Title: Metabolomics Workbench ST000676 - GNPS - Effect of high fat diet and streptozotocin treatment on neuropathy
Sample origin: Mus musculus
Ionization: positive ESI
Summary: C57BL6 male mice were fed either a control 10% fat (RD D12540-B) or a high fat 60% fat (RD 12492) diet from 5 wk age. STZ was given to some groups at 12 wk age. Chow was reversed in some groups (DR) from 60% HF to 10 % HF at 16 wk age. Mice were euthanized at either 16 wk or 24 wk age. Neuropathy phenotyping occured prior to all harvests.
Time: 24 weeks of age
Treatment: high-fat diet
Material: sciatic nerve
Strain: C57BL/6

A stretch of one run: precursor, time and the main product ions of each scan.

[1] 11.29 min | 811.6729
strong (>30%): 811.6639
medium (5-30%): 184.0708 793.6724 752.5327
weak (<5%): 613.5900 752.5917 631.6303 753.5794 628.5285 264.2712 538.4788 631.6046 537.5605 626.4403 625.5081 538.5754 793.7269 793.7747 794.5226 792.6855 751.5796 185.0751 207.9961 208.0076 809.0797 751.5080 709.3954 628.5100

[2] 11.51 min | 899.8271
strong (>30%): 602.5240 600.5087 882.7635 601.5206 599.5054
medium (5-30%): 604.5397 578.5208 864.7579
weak (<5%): 603.5286 577.5196 626.5380 263.2383

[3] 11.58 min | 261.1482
strong (>30%): 98.9772 242.9676
medium (5-30%): 158.9995 159.0281 160.0414 220.0471 164.9512 141.0366 226.1887 202.0395 160.0102 99.9792 140.0043
weak (<5%): 149.0186

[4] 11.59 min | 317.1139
strong (>30%): 317.1146
medium (5-30%): 256.9603
weak (<5%): 300.2490 89.1147 299.2056 299.2276 282.2461 257.1299 88.1057 102.1279

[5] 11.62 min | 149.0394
strong (>30%): 121.0282 65.0401 93.0336
weak (<5%): 80.0263

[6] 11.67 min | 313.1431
strong (>30%): 149.0217 91.0542 313.1434
medium (5-30%): 205.0847 239.0688 281.2515
weak (<5%): 296.1891 269.0301 226.9868 105.0291 296.2080 170.0864 212.1343 65.0385 121.0272 295.2109 253.2212 277.2194 187.0242 269.0478 253.1547 244.9477 295.2323 161.1332 104.9916 67.0533 263.2323

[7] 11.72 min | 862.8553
strong (>30%): 563.5746 589.5909 591.6072 563.5054 589.5140 577.5189 575.5031
medium (5-30%): 533.5258 565.5204 603.5301 591.5375 561.5628 845.7432
weak (<5%): 845.8602 549.4814 564.5101

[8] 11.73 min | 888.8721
strong (>30%): 589.5157 589.5914 601.5190 591.5322 603.5344
medium (5-30%): 591.6017 617.6194 575.5024 871.7819 587.5760 615.5217 703.6634
weak (<5%): 561.5659 615.6077 533.5288 588.5045 871.7429 265.2567 853.7438 602.5209

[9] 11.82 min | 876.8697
strong (>30%): 577.5190 603.5352
medium (5-30%): 575.5045 579.5291 576.5066 859.7745 602.5222 578.5225
weak (<5%): 605.5463 265.2505 874.0010 605.6237 601.5187 691.6546 604.5391

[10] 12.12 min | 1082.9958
strong (>30%): 1083.0079
medium (5-30%): 783.7237 785.7391 601.5191
weak (<5%): 1065.9778 811.7532 573.4890 1047.9773

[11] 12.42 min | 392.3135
strong (>30%): 149.0228 150.0258
medium (5-30%): 167.0332 280.1625 168.0366
weak (<5%): 279.1583 71.0864 113.1319 57.0720 262.1519 121.0279 261.1486 114.1349
